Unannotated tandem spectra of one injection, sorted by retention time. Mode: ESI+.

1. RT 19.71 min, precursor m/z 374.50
[112.8943: 213 | 129.0532: 295 | 147.1118: 198 | 149.0206: 1000 | 163.0717: 365 | 185.0803: 207 | 233.1672: 193 | 266.9974: 228 | 299.1613: 258 | 329.2494: 265 | 331.2607: 249 | 335.2730: 255 | 347.2551: 184 | 349.2751: 372 | 351.2157: 249 | 353.2634: 250 | 355.0661: 311 | 355.2636: 418 | 357.0611: 216 | 358.3643: 204 | 361.2774: 272 | 362.2515: 241 | 363.3063: 356 | 365.2569: 230 | 366.2698: 249 | 368.3128: 262 | 371.1007: 239 | 371.2954: 299]

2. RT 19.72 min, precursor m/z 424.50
[185.1187: 469 | 221.1565: 506 | 223.1716: 451 | 347.3143: 471 | 361.3132: 438 | 373.2927: 587 | 375.3129: 427 | 385.3087: 541 | 387.3221: 615 | 389.3395: 527 | 391.3207: 600 | 393.3069: 501 | 396.2784: 411 | 399.2675: 423 | 401.3291: 729 | 402.3113: 405 | 403.3287: 750 | 405.2371: 407 | 405.3245: 621 | 407.3384: 417 | 409.2859: 409 | 411.3195: 700 | 413.2741: 496 | 413.3346: 533 | 415.3353: 431 | 419.3166: 1000 | 421.2281: 453 | 421.3387: 482]

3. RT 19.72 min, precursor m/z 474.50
[279.2333: 324 | 341.0197: 401 | 385.3052: 266 | 387.3306: 252 | 401.3285: 400 | 411.3277: 351 | 413.3376: 319 | 419.3261: 296 | 421.3311: 248 | 427.3224: 320 | 429.0909: 327 | 429.3363: 571 | 430.3378: 303 | 431.3545: 384 | 441.3199: 309 | 445.1245: 575 | 445.3320: 465 | 446.1252: 295 | 447.3447: 819 | 448.3519: 244 | 449.3583: 404 | 451.3560: 298 | 457.2381: 282 | 459.3076: 468 | 461.3256: 659 | 463.3404: 1000 | 465.2974: 354 | 465.3563: 438]

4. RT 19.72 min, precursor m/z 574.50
[104.1069: 62 | 291.2287: 53 | 503.2535: 215 | 504.2579: 45 | 519.3983: 200 | 520.4127: 69 | 521.3948: 51 | 550.3734: 72 | 550.6277: 193 | 551.3585: 158 | 551.6319: 114 | 555.2673: 45 | 557.2718: 45 | 559.3839: 147 | 560.3950: 109 | 561.3096: 84 | 562.3256: 1000 | 563.2126: 59 | 563.3299: 364 | 564.3323: 222 | 565.3472: 109 | 566.3436: 59 | 567.3285: 566 | 568.3278: 184 | 569.3322: 116 | 569.4313: 48 | 571.3401: 130 | 572.3381: 71]

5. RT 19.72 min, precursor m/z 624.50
[221.0831: 109 | 281.0489: 93 | 355.0672: 391 | 356.0718: 107 | 545.3516: 93 | 600.4142: 80 | 601.4044: 122 | 602.4039: 164 | 603.4194: 103 | 604.3424: 96 | 604.4255: 127 | 607.3632: 98 | 608.3962: 157 | 610.1816: 589 | 611.1765: 407 | 611.3563: 1000 | 612.1788: 245 | 612.3514: 392 | 613.1895: 194 | 613.3549: 384 | 614.1779: 93 | 616.1697: 308 | 617.1803: 124 | 617.4216: 250 | 618.4254: 138 | 619.4005: 184 | 620.4220: 106 | 621.3983: 112]

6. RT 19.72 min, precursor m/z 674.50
[157.1220: 99 | 184.0733: 769 | 429.0891: 120 | 616.1828: 87 | 639.4576: 122 | 640.4664: 77 | 648.3966: 73 | 651.4186: 125 | 653.3297: 76 | 655.3828: 1000 | 656.3836: 366 | 656.4942: 863 | 657.3842: 164 | 657.4951: 374 | 658.3868: 120 | 658.5046: 145 | 659.3914: 109 | 659.4791: 67 | 660.3963: 70 | 661.4122: 312 | 662.4325: 128 | 663.4285: 157 | 664.4411: 103 | 665.4254: 144 | 666.4384: 86 | 667.3710: 65 | 668.4488: 71 | 672.4724: 65]

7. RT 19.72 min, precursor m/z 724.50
[184.0740: 783 | 185.0759: 54 | 562.3393: 34 | 652.4886: 33 | 654.4258: 50 | 666.4882: 39 | 682.4641: 61 | 684.4359: 38 | 700.3857: 41 | 701.3112: 33 | 701.4124: 70 | 701.5528: 93 | 702.4401: 32 | 703.4232: 47 | 703.5774: 1000 | 704.4527: 38 | 704.5765: 480 | 705.4193: 37 | 705.5840: 218 | 706.5850: 44 | 708.4390: 40 | 713.4995: 244 | 714.5073: 100 | 715.5032: 64 | 717.5626: 33 | 718.5126: 33 | 719.4782: 46 | 722.5025: 185]

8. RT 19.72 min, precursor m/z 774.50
[184.0752: 456 | 538.4863: 331 | 562.3368: 338 | 750.4773: 314 | 750.5523: 260 | 751.5671: 336 | 752.5035: 954 | 754.5219: 369 | 755.4703: 338 | 755.5412: 349 | 755.6004: 316 | 756.5430: 565 | 758.2036: 415 | 758.5612: 784 | 759.2245: 590 | 759.5755: 415 | 760.2230: 459 | 760.4902: 262 | 760.5592: 240 | 761.3871: 394 | 761.5264: 283 | 765.5167: 241 | 766.5315: 935 | 767.5476: 922 | 768.5282: 1000 | 770.5132: 415 | 771.5183: 264 | 772.4573: 285]

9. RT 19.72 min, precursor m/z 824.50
[184.0721: 451 | 284.3346: 308 | 552.5249: 427 | 562.3265: 577 | 563.3295: 460 | 584.5397: 292 | 801.5736: 327 | 801.6275: 312 | 802.5635: 721 | 803.5914: 423 | 804.5603: 597 | 805.5833: 344 | 810.5516: 896 | 811.5499: 535 | 812.3776: 378 | 812.5378: 301 | 812.6006: 330 | 813.0724: 282 | 813.4778: 568 | 814.5612: 630 | 815.5092: 506 | 815.6337: 331 | 816.4656: 632 | 816.5873: 282 | 817.4714: 378 | 818.6565: 443 | 820.6066: 1000 | 821.5671: 443]

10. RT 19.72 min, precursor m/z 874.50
[503.2629: 306 | 562.3221: 533 | 579.5280: 270 | 588.4907: 284 | 599.5025: 323 | 600.4852: 466 | 602.4689: 287 | 603.5307: 420 | 622.4084: 290 | 628.5406: 269 | 680.3693: 278 | 718.3595: 339 | 732.3475: 262 | 776.3624: 423 | 841.4569: 367 | 852.4411: 368 | 854.5535: 498 | 856.5225: 285 | 857.6475: 340 | 858.4908: 1000 | 859.4894: 358 | 859.5413: 285 | 861.4881: 272 | 863.0310: 256 | 864.6262: 588 | 865.5524: 345 | 865.6183: 287 | 868.6064: 285]

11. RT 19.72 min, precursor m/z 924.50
[503.1957: 607 | 562.3277: 835 | 563.3235: 590 | 627.5367: 549 | 629.5753: 386 | 690.3861: 404 | 694.3626: 463 | 736.3543: 394 | 886.2383: 346 | 900.9175: 393 | 901.5645: 396 | 902.5339: 746 | 904.5659: 393 | 905.5386: 612 | 906.2563: 528 | 906.3386: 350 | 906.5408: 394 | 908.2825: 352 | 908.6487: 397 | 909.6456: 529 | 911.5670: 351 | 911.6424: 555 | 913.5764: 443 | 914.5370: 819 | 915.5754: 509 | 921.5415: 485 | 922.0214: 1000 | 922.5179: 598]

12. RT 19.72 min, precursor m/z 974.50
[470.5655: 236 | 487.3288: 212 | 526.5447: 234 | 546.3489: 658 | 562.3311: 1000 | 616.1822: 334 | 694.3618: 303 | 713.5051: 271 | 741.5474: 260 | 754.2856: 244 | 880.2935: 342 | 888.4479: 341 | 904.2097: 211 | 954.4902: 354 | 956.1969: 354 | 956.9540: 314 | 957.5652: 432 | 960.1700: 315 | 962.5345: 276 | 963.4848: 278 | 963.6345: 237 | 965.6174: 358 | 966.6642: 276 | 968.6518: 356 | 968.8848: 237 | 970.5383: 237 | 971.6165: 396 | 972.5629: 457]

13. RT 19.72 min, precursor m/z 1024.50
[525.2339: 225 | 545.3073: 115 | 546.3486: 329 | 562.3221: 1000 | 563.3239: 255 | 583.3112: 138 | 741.5306: 157 | 942.1476: 176 | 972.1448: 230 | 1000.6544: 233 | 1003.6318: 130 | 1004.7417: 196 | 1006.6007: 157 | 1008.4711: 275 | 1008.5915: 234 | 1008.6669: 130 | 1010.7025: 170 | 1012.9630: 156 | 1013.8763: 104 | 1014.5308: 131 | 1014.6108: 118 | 1015.6291: 304 | 1016.6392: 104 | 1017.6580: 261 | 1019.0992: 105 | 1020.5513: 105 | 1022.3929: 105 | 1022.6774: 157]

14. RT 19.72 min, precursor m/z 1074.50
[298.3421: 397 | 546.3545: 288 | 557.2637: 190 | 562.3247: 1000 | 563.2066: 265 | 563.3378: 308 | 605.2296: 272 | 617.1769: 214 | 741.5289: 219 | 958.1450: 228 | 1023.5311: 197 | 1050.6542: 181 | 1053.7830: 239 | 1053.9525: 399 | 1054.7538: 441 | 1057.4358: 442 | 1059.5604: 520 | 1060.6244: 283 | 1060.7080: 242 | 1063.7037: 200 | 1065.5193: 201 | 1067.6316: 304 | 1068.6061: 562 | 1068.9622: 545 | 1069.6859: 241 | 1069.9308: 402 | 1070.5630: 241 | 1071.8256: 608]

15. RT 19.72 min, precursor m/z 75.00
[51.0230: 61 | 53.0021: 127 | 55.0557: 37 | 56.0522: 46 | 57.0331: 26 | 58.0298: 24 | 58.0631: 30 | 59.0502: 1000 | 60.0513: 72 | 60.0808: 74 | 61.0318: 78 | 65.0396: 59 | 67.0538: 32 | 69.0456: 216 | 70.0646: 97]

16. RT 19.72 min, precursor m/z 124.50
[53.0381: 59 | 58.0290: 93 | 58.0659: 419 | 59.0488: 489 | 59.0722: 168 | 65.0391: 394 | 67.0534: 72 | 70.0671: 70 | 71.0850: 57 | 72.0804: 137 | 73.0642: 242 | 77.0397: 74 | 79.0551: 120 | 80.0501: 82 | 81.0676: 58 | 91.0533: 176 | 93.0340: 98 | 93.0593: 85 | 100.0752: 54 | 106.0647: 70 | 111.0837: 78 | 114.0919: 163 | 117.0625: 78 | 118.0852: 1000 | 119.0903: 90 | 121.0287: 376 | 121.0851: 82 | 122.0966: 119]

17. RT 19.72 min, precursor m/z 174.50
[73.0646: 125 | 91.0558: 103 | 93.0655: 118 | 102.0895: 130 | 107.0508: 197 | 112.8946: 112 | 121.0299: 209 | 134.0683: 101 | 135.0449: 219 | 135.1067: 133 | 143.0957: 104 | 148.0582: 97 | 149.0234: 613 | 150.0290: 147 | 150.1284: 106 | 151.1148: 100 | 152.1465: 97 | 156.0855: 109 | 157.0848: 102 | 158.1011: 234 | 158.1551: 1000 | 159.0716: 204 | 159.1608: 92 | 162.1158: 122 | 163.0416: 134 | 169.0883: 99 | 170.0995: 164 | 171.1483: 115]

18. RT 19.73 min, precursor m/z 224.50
[57.0691: 93 | 69.0675: 123 | 73.0633: 189 | 77.0377: 121 | 81.0677: 120 | 91.0527: 159 | 93.0684: 175 | 105.0665: 134 | 109.0965: 86 | 117.0652: 88 | 121.0254: 99 | 129.0671: 128 | 131.0909: 140 | 133.0977: 91 | 140.9960: 91 | 145.1011: 111 | 149.0212: 1000 | 159.0635: 187 | 165.0572: 85 | 173.0855: 104 | 177.0520: 156 | 177.1292: 119 | 205.1576: 462 | 206.1597: 165 | 217.0988: 196 | 217.1897: 86 | 219.1747: 211 | 220.1815: 243]

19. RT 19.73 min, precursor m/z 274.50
[57.0692: 42 | 74.0955: 63 | 121.0265: 36 | 149.0222: 1000 | 150.0255: 115 | 205.0844: 61 | 256.2993: 45]

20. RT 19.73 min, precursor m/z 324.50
[57.0693: 126 | 91.0532: 178 | 107.0483: 194 | 111.1149: 130 | 112.8951: 203 | 114.8908: 143 | 147.0796: 428 | 149.0588: 234 | 181.0854: 286 | 186.2191: 515 | 237.1478: 164 | 279.2358: 191 | 281.2499: 164 | 283.2587: 175 | 300.3528: 1000 | 301.1390: 586 | 302.1429: 223 | 303.1543: 128 | 303.2507: 122 | 304.2997: 477 | 305.2938: 177 | 310.3027: 220 | 311.2488: 139 | 315.2327: 149 | 317.1150: 554 | 318.1150: 156 | 319.2252: 185 | 321.2357: 181]

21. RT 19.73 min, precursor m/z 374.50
[112.8960: 190 | 129.0545: 243 | 133.0932: 207 | 147.0765: 229 | 149.0221: 1000 | 163.0740: 361 | 177.1271: 201 | 267.0049: 185 | 299.1570: 185 | 319.2562: 313 | 329.2443: 228 | 331.2611: 286 | 343.2620: 256 | 347.2530: 420 | 349.2738: 466 | 353.2615: 331 | 355.0682: 219 | 355.2547: 249 | 355.3020: 184 | 356.2881: 248 | 358.3649: 268 | 361.2726: 179 | 363.3127: 365 | 365.2621: 288 | 368.3251: 192 | 369.2410: 180 | 371.3024: 181 | 372.2657: 175]

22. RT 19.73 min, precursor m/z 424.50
[161.1316: 490 | 221.1547: 507 | 279.2310: 425 | 337.2538: 436 | 347.3149: 497 | 359.2900: 435 | 363.3235: 423 | 373.2972: 618 | 375.3022: 396 | 385.3145: 580 | 387.3291: 614 | 389.3390: 526 | 391.3177: 527 | 397.2951: 450 | 401.3062: 881 | 403.3230: 790 | 404.3280: 569 | 405.3250: 479 | 407.3307: 571 | 408.3260: 374 | 411.3271: 981 | 413.3488: 734 | 414.3354: 560 | 415.3244: 477 | 419.3105: 580 | 420.3300: 438 | 421.3306: 1000 | 422.3240: 438]

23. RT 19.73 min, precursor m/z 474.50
[277.2114: 245 | 279.2294: 382 | 341.0168: 429 | 401.3313: 319 | 403.3271: 339 | 411.3275: 323 | 413.3395: 315 | 421.3307: 507 | 427.3162: 255 | 429.0887: 253 | 429.3349: 723 | 431.3467: 505 | 437.3324: 271 | 445.1193: 482 | 445.3279: 731 | 446.3363: 258 | 447.3481: 911 | 449.3537: 487 | 451.2756: 294 | 451.3500: 253 | 455.3429: 292 | 457.2361: 334 | 459.3238: 526 | 461.3178: 784 | 462.3306: 262 | 463.3366: 1000 | 464.3453: 267 | 465.3489: 975]

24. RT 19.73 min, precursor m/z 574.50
[104.1050: 66 | 133.0848: 67 | 291.2303: 79 | 503.2504: 192 | 519.3984: 234 | 535.3887: 62 | 550.6230: 244 | 551.3727: 175 | 551.6281: 181 | 552.3837: 76 | 553.4075: 94 | 555.3657: 89 | 558.3901: 72 | 559.2807: 74 | 559.3896: 139 | 560.3998: 94 | 561.3163: 149 | 561.3831: 80 | 562.3254: 1000 | 563.2072: 83 | 563.3295: 465 | 564.3297: 192 | 565.3421: 117 | 567.3254: 762 | 568.3312: 269 | 569.3277: 163 | 569.4224: 112 | 571.3361: 158]

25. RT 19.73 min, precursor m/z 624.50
[281.0546: 68 | 355.0703: 332 | 356.0700: 96 | 546.3564: 75 | 562.3238: 80 | 602.4085: 110 | 603.4180: 93 | 604.3979: 72 | 605.3484: 99 | 606.3842: 76 | 607.3633: 85 | 609.3773: 86 | 609.4412: 91 | 610.1863: 454 | 611.1880: 312 | 611.3583: 1000 | 612.1864: 168 | 612.3577: 340 | 613.1924: 108 | 613.3415: 260 | 614.1928: 81 | 614.3461: 89 | 616.1721: 286 | 617.1790: 143 | 617.4187: 289 | 618.4185: 136 | 619.4041: 111 | 620.4221: 122]

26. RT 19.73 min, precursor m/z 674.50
[157.1237: 94 | 184.0753: 937 | 291.2286: 62 | 429.0972: 111 | 514.4603: 69 | 562.3243: 71 | 616.1752: 171 | 639.4717: 123 | 643.4559: 69 | 650.4024: 62 | 651.4626: 68 | 653.3067: 66 | 655.3837: 1000 | 656.3910: 329 | 656.4963: 997 | 657.3848: 231 | 657.4986: 296 | 658.5073: 164 | 659.4042: 139 | 660.3979: 127 | 661.4040: 125 | 661.4585: 73 | 662.4123: 64 | 662.4531: 98 | 663.4264: 192 | 664.4628: 142 | 666.4741: 110 | 670.4274: 71]

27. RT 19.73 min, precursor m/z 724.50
[184.0729: 707 | 185.0742: 60 | 654.4278: 45 | 682.4478: 52 | 700.4127: 70 | 701.4022: 88 | 701.5547: 64 | 702.3732: 41 | 702.5578: 59 | 703.4258: 36 | 703.5750: 1000 | 704.4315: 52 | 704.5770: 471 | 705.4709: 45 | 705.5931: 118 | 706.4422: 41 | 706.5826: 48 | 708.4799: 36 | 709.4046: 49 | 713.4998: 161 | 714.4992: 110 | 716.4666: 44 | 717.5714: 58 | 718.5853: 45 | 719.4065: 47 | 719.5054: 36 | 720.5161: 40 | 722.5071: 205]

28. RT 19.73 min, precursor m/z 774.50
[184.0719: 911 | 493.3824: 267 | 538.4872: 270 | 539.4718: 313 | 562.3166: 409 | 563.3366: 354 | 751.4608: 713 | 752.5391: 434 | 755.5760: 280 | 756.6022: 270 | 757.4601: 538 | 758.2325: 900 | 758.5647: 577 | 759.2248: 615 | 759.5651: 462 | 760.2336: 448 | 760.5668: 449 | 762.2230: 437 | 762.4870: 425 | 763.2326: 256 | 764.5085: 348 | 765.4623: 271 | 766.5146: 1000 | 767.5305: 698 | 767.5748: 271 | 768.5301: 812 | 770.4937: 503 | 772.5251: 403]

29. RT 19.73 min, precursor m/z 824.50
[184.0693: 406 | 298.3500: 305 | 552.5048: 286 | 562.3305: 333 | 566.5242: 259 | 570.4931: 215 | 651.5547: 288 | 800.5522: 230 | 802.5832: 359 | 802.8624: 270 | 803.4971: 423 | 803.6171: 281 | 804.5599: 912 | 805.4847: 332 | 806.5512: 321 | 808.4217: 255 | 808.5405: 308 | 809.4687: 502 | 810.5604: 617 | 811.5536: 385 | 812.5345: 335 | 814.4973: 218 | 815.6762: 374 | 817.6160: 270 | 818.4763: 349 | 820.6021: 1000 | 821.5992: 454 | 822.5831: 222]

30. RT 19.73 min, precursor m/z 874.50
[562.3269: 774 | 577.5273: 802 | 600.4818: 515 | 603.5198: 497 | 604.5298: 441 | 627.5237: 700 | 704.4175: 351 | 783.3953: 369 | 834.2709: 446 | 841.5801: 358 | 852.7928: 610 | 854.5954: 749 | 855.5614: 1000 | 857.4861: 452 | 857.5237: 567 | 859.5297: 362 | 861.0118: 453 | 861.5139: 777 | 863.4893: 730 | 864.5358: 412 | 864.6266: 960 | 865.3988: 500 | 865.6161: 388 | 867.4298: 524 | 868.5382: 500 | 869.5908: 413 | 871.4651: 638 | 872.5715: 480]

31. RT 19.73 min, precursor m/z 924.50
[546.3517: 289 | 562.3299: 485 | 660.4235: 239 | 664.4201: 351 | 694.3666: 262 | 750.3801: 290 | 858.2914: 253 | 901.5461: 557 | 902.5464: 539 | 904.5328: 371 | 904.9233: 482 | 905.5165: 260 | 906.2578: 408 | 906.4834: 540 | 907.2808: 334 | 908.6529: 374 | 908.8530: 371 | 910.5350: 486 | 911.5115: 320 | 914.1057: 335 | 916.7206: 282 | 919.5234: 299 | 920.4972: 413 | 920.6215: 357 | 920.7777: 262 | 921.5576: 282 | 922.0037: 1000 | 922.6691: 244]

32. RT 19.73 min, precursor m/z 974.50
[260.7589: 247 | 547.3472: 296 | 562.3223: 1000 | 563.2111: 286 | 563.3253: 242 | 616.1720: 285 | 616.4323: 285 | 621.2885: 283 | 676.3674: 263 | 741.5251: 485 | 900.2072: 304 | 902.2120: 305 | 950.6298: 312 | 951.4118: 351 | 952.6929: 354 | 952.9370: 273 | 954.7228: 234 | 956.5726: 374 | 958.1243: 590 | 959.4517: 352 | 961.0235: 313 | 963.4826: 334 | 964.1299: 392 | 964.1562: 275 | 964.5292: 531 | 965.3143: 432 | 966.3588: 354 | 968.6871: 434]

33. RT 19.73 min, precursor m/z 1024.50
[546.3525: 413 | 562.3302: 1000 | 563.3257: 232 | 564.3102: 162 | 713.5134: 208 | 926.1946: 224 | 956.1614: 211 | 1001.6144: 618 | 1002.4869: 216 | 1002.5682: 216 | 1003.0280: 185 | 1004.5984: 280 | 1004.8773: 294 | 1006.0671: 234 | 1007.5280: 216 | 1008.1198: 216 | 1008.6259: 278 | 1009.4979: 217 | 1009.6852: 186 | 1010.5316: 371 | 1010.7565: 342 | 1012.5940: 403 | 1013.5995: 248 | 1016.6212: 310 | 1017.5474: 202 | 1020.6275: 265 | 1020.8987: 249 | 1021.2693: 188]

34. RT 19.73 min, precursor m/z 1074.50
[298.3424: 454 | 299.3477: 309 | 546.3594: 392 | 562.3156: 1000 | 563.3248: 958 | 564.3069: 309 | 948.2042: 458 | 1051.9153: 543 | 1052.4034: 543 | 1052.6875: 422 | 1053.5812: 362 | 1053.7043: 483 | 1055.6550: 363 | 1056.3884: 363 | 1057.6327: 907 | 1060.8362: 364 | 1061.3883: 545 | 1062.6772: 429 | 1064.2104: 607 | 1064.4316: 303 | 1066.6006: 427 | 1066.7919: 459 | 1067.9517: 793 | 1068.9840: 304 | 1069.5659: 304 | 1069.9446: 487 | 1070.6422: 612 | 1071.7290: 368]

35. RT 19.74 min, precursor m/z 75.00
[52.0225: 22 | 53.0019: 96 | 53.0375: 51 | 55.0540: 72 | 57.0571: 35 | 58.0294: 47 | 58.0602: 36 | 59.0491: 1000 | 60.0480: 85 | 60.0805: 81 | 61.0285: 91 | 65.0367: 22 | 67.0558: 67 | 69.0437: 151 | 70.0659: 52 | 72.0437: 56 | 73.0620: 27]

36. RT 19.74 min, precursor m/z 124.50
[51.0250: 68 | 58.0297: 78 | 58.0658: 664 | 59.0496: 373 | 59.0731: 111 | 65.0396: 464 | 67.0533: 88 | 70.0660: 113 | 72.0815: 186 | 73.0653: 202 | 77.0393: 129 | 79.0541: 71 | 80.0514: 110 | 91.0564: 114 | 92.0491: 84 | 93.0351: 96 | 93.0589: 115 | 95.0846: 66 | 104.0503: 64 | 106.0648: 90 | 108.0800: 170 | 116.0560: 68 | 118.0875: 1000 | 119.0915: 91 | 120.0850: 70 | 121.0311: 399 | 121.0875: 66 | 122.0958: 224]

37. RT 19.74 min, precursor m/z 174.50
[55.0528: 91 | 57.0692: 99 | 65.0387: 95 | 73.0635: 172 | 77.0384: 116 | 91.0527: 105 | 93.0677: 100 | 102.0899: 142 | 105.0702: 120 | 112.8956: 86 | 117.0637: 106 | 119.0837: 113 | 128.0607: 130 | 133.0669: 84 | 135.0429: 277 | 135.0977: 170 | 141.0635: 80 | 143.0844: 104 | 149.0226: 566 | 150.0256: 89 | 156.0818: 112 | 158.1542: 1000 | 159.1592: 107 | 161.1038: 82 | 162.1146: 164 | 163.0393: 94 | 170.0978: 81 | 171.1496: 84]

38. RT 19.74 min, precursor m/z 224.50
[55.0539: 130 | 57.0694: 111 | 67.0532: 93 | 73.0642: 153 | 77.0380: 119 | 91.0537: 95 | 93.0688: 161 | 109.0997: 102 | 121.0251: 129 | 121.0997: 98 | 129.0679: 93 | 140.9989: 108 | 149.0232: 1000 | 158.0257: 103 | 159.0663: 190 | 173.0813: 99 | 177.0547: 136 | 177.1238: 92 | 191.0931: 97 | 199.1654: 116 | 203.1488: 107 | 205.1568: 893 | 207.1636: 163 | 214.0839: 91 | 217.1025: 134 | 219.1724: 220 | 220.1804: 332 | 222.1156: 109]

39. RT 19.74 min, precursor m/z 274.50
[57.0693: 48 | 74.0952: 78 | 121.0279: 26 | 149.0214: 1000 | 150.0257: 97 | 205.0843: 63 | 256.2956: 52]

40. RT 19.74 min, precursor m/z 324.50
[91.0540: 130 | 112.8943: 215 | 147.0802: 348 | 149.0590: 126 | 181.0848: 323 | 186.2214: 374 | 229.1082: 129 | 237.1497: 223 | 275.2158: 137 | 281.2436: 156 | 283.2643: 140 | 297.2389: 131 | 300.3530: 1000 | 301.1392: 553 | 302.1424: 170 | 304.2980: 432 | 305.2459: 144 | 305.2995: 159 | 309.2350: 189 | 310.2356: 130 | 311.1325: 151 | 312.3245: 121 | 314.3386: 148 | 317.1132: 714 | 317.2167: 202 | 318.1173: 140 | 319.2313: 153 | 321.2487: 206]

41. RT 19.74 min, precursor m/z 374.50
[112.8958: 167 | 149.0243: 1000 | 159.1187: 174 | 163.0770: 187 | 227.1263: 176 | 279.1654: 172 | 279.2378: 227 | 299.1678: 215 | 319.2655: 213 | 329.2430: 206 | 331.2670: 257 | 335.2732: 169 | 337.2865: 178 | 341.0885: 175 | 343.2661: 171 | 347.2579: 303 | 349.2840: 324 | 351.9336: 209 | 353.2722: 209 | 355.1190: 168 | 355.2723: 184 | 358.3687: 298 | 361.2721: 185 | 365.2116: 228 | 365.2736: 301 | 368.3863: 234 | 371.2284: 188 | 371.3009: 157]

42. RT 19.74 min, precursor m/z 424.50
[277.2102: 324 | 331.2634: 343 | 347.3167: 491 | 363.3216: 434 | 369.2896: 337 | 375.3071: 340 | 377.3010: 436 | 383.2848: 439 | 387.3246: 788 | 389.3391: 771 | 391.3062: 665 | 393.3082: 413 | 401.3130: 854 | 402.3826: 339 | 403.3190: 854 | 404.3302: 510 | 405.2646: 386 | 405.3262: 360 | 407.3279: 348 | 409.2536: 368 | 409.3246: 388 | 411.3192: 674 | 412.3287: 349 | 413.3400: 505 | 414.3401: 476 | 419.3132: 1000 | 420.3127: 366 | 421.3315: 695]

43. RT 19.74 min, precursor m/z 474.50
[223.1669: 277 | 279.2302: 286 | 341.0185: 552 | 389.3387: 243 | 401.3092: 300 | 403.3227: 336 | 411.3251: 367 | 413.3369: 305 | 415.3286: 243 | 419.3112: 281 | 421.3280: 245 | 427.3203: 278 | 429.0836: 381 | 429.3356: 448 | 431.3511: 439 | 432.3491: 241 | 445.1186: 529 | 445.3267: 452 | 447.3411: 989 | 448.3511: 281 | 449.3549: 411 | 450.3652: 244 | 457.2358: 323 | 459.2979: 421 | 461.3216: 776 | 463.3413: 1000 | 464.3416: 248 | 465.3475: 839]

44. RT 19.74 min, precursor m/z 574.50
[133.0858: 88 | 291.2342: 69 | 403.1498: 69 | 503.2566: 253 | 504.2576: 70 | 519.4078: 280 | 520.4088: 116 | 550.6263: 305 | 551.3751: 216 | 551.6282: 193 | 552.3698: 104 | 553.4119: 71 | 555.3683: 68 | 557.3779: 72 | 559.2927: 127 | 559.3964: 183 | 561.3450: 222 | 562.3292: 1000 | 563.2153: 93 | 563.3282: 521 | 564.3289: 206 | 565.3380: 174 | 567.3306: 872 | 568.3337: 339 | 569.3309: 211 | 569.4301: 133 | 571.3416: 139 | 572.3683: 73]

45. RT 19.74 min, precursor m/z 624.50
[221.0853: 95 | 355.0721: 334 | 546.3563: 102 | 589.4456: 97 | 600.4398: 96 | 602.4159: 211 | 603.4117: 142 | 605.3574: 114 | 605.4195: 132 | 607.3698: 102 | 608.4412: 132 | 609.4533: 129 | 610.1843: 761 | 611.1870: 331 | 611.3583: 1000 | 612.1873: 420 | 612.3564: 410 | 613.1968: 157 | 613.3464: 344 | 614.1949: 159 | 615.3531: 149 | 616.1790: 249 | 617.1823: 117 | 617.4243: 366 | 618.4395: 133 | 619.3940: 185 | 621.4178: 163 | 622.4296: 95]

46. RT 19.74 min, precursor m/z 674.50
[157.1202: 110 | 184.0732: 960 | 185.0757: 80 | 341.0194: 93 | 355.0658: 68 | 429.0858: 139 | 616.1794: 110 | 617.1805: 102 | 633.4066: 63 | 639.4578: 98 | 655.3820: 737 | 656.3784: 235 | 656.4941: 1000 | 657.3818: 129 | 657.4955: 441 | 658.3810: 87 | 658.5007: 170 | 659.3960: 148 | 660.4159: 87 | 661.4239: 244 | 662.4184: 144 | 663.4324: 250 | 664.4371: 112 | 665.4523: 163 | 666.4497: 122 | 667.4505: 67 | 668.4368: 71 | 671.3588: 102]

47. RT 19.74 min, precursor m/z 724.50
[184.0724: 759 | 185.0754: 60 | 467.3747: 29 | 654.4328: 52 | 682.4625: 66 | 700.4019: 42 | 701.3501: 41 | 701.4185: 75 | 701.5484: 120 | 702.4037: 31 | 702.5659: 34 | 703.4358: 48 | 703.5728: 1000 | 704.5732: 495 | 705.3744: 31 | 705.5756: 155 | 707.4459: 51 | 709.4343: 34 | 710.4296: 56 | 713.4968: 255 | 714.5019: 89 | 715.3568: 30 | 715.5131: 55 | 717.5613: 58 | 718.3607: 40 | 719.5347: 28 | 720.5635: 29 | 722.4977: 160]

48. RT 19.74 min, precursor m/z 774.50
[184.0719: 498 | 503.1071: 224 | 538.4885: 239 | 562.3218: 215 | 750.5453: 230 | 751.3130: 246 | 752.5021: 400 | 753.4623: 204 | 753.5479: 213 | 756.4734: 186 | 756.5554: 374 | 757.3999: 222 | 757.5652: 320 | 758.2178: 456 | 758.5848: 205 | 759.2249: 392 | 760.2162: 428 | 761.2344: 312 | 764.5139: 278 | 765.2504: 178 | 765.4370: 187 | 766.5236: 1000 | 767.5247: 907 | 768.5458: 304 | 770.4920: 178 | 770.5469: 215 | 771.4338: 214 | 772.4651: 214]

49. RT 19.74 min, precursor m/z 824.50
[184.0747: 571 | 562.3243: 388 | 566.5214: 325 | 741.5477: 387 | 800.5836: 619 | 802.5732: 432 | 803.4968: 401 | 803.6362: 401 | 804.5391: 570 | 805.5591: 387 | 806.4661: 294 | 807.4877: 308 | 808.5745: 341 | 809.5377: 308 | 810.5602: 886 | 811.5398: 464 | 812.4777: 651 | 812.5507: 341 | 813.4985: 342 | 814.5215: 373 | 817.4771: 297 | 818.5203: 375 | 819.5187: 622 | 820.4957: 578 | 820.5991: 1000 | 821.5963: 467 | 822.5587: 329 | 822.6060: 717]

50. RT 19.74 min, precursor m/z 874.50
[298.3489: 387 | 562.3282: 1000 | 563.3426: 470 | 599.5050: 570 | 602.4738: 423 | 616.1789: 533 | 627.5374: 537 | 660.4308: 664 | 680.3766: 426 | 851.5859: 475 | 852.6149: 399 | 854.5817: 855 | 855.5615: 829 | 856.5585: 805 | 859.5192: 928 | 860.8162: 379 | 861.5553: 706 | 861.6230: 606 | 862.5557: 504 | 863.0385: 379 | 864.6056: 984 | 866.5256: 555 | 866.8096: 402 | 867.5718: 429 | 868.5705: 585 | 869.1812: 453 | 870.0391: 604 | 871.6019: 504]

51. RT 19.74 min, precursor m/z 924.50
[528.5323: 420 | 562.3296: 455 | 607.5640: 370 | 627.5505: 773 | 713.4799: 397 | 748.3624: 452 | 754.3176: 597 | 814.3010: 377 | 852.2874: 389 | 884.2106: 469 | 903.5211: 601 | 903.8164: 397 | 904.7228: 1000 | 904.8994: 447 | 905.5089: 376 | 907.2705: 499 | 908.2527: 452 | 910.5104: 399 | 910.6338: 476 | 911.5107: 499 | 912.2200: 651 | 913.5082: 350 | 914.7667: 400 | 916.7155: 400 | 917.4951: 377 | 919.0130: 501 | 922.0209: 833 | 922.0680: 502]

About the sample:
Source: Homo sapiens
Instrument: TripleTOF 5600+
Study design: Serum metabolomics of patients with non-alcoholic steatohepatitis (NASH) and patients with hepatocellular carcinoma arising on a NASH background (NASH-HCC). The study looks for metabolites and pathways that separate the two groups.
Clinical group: NASH with hepatocellular carcinoma
Material: serum
Method: SWATH positive mode
Project: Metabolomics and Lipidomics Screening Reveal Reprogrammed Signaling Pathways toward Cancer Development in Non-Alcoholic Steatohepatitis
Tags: NASH, HCC, Cancer, Metabolomics
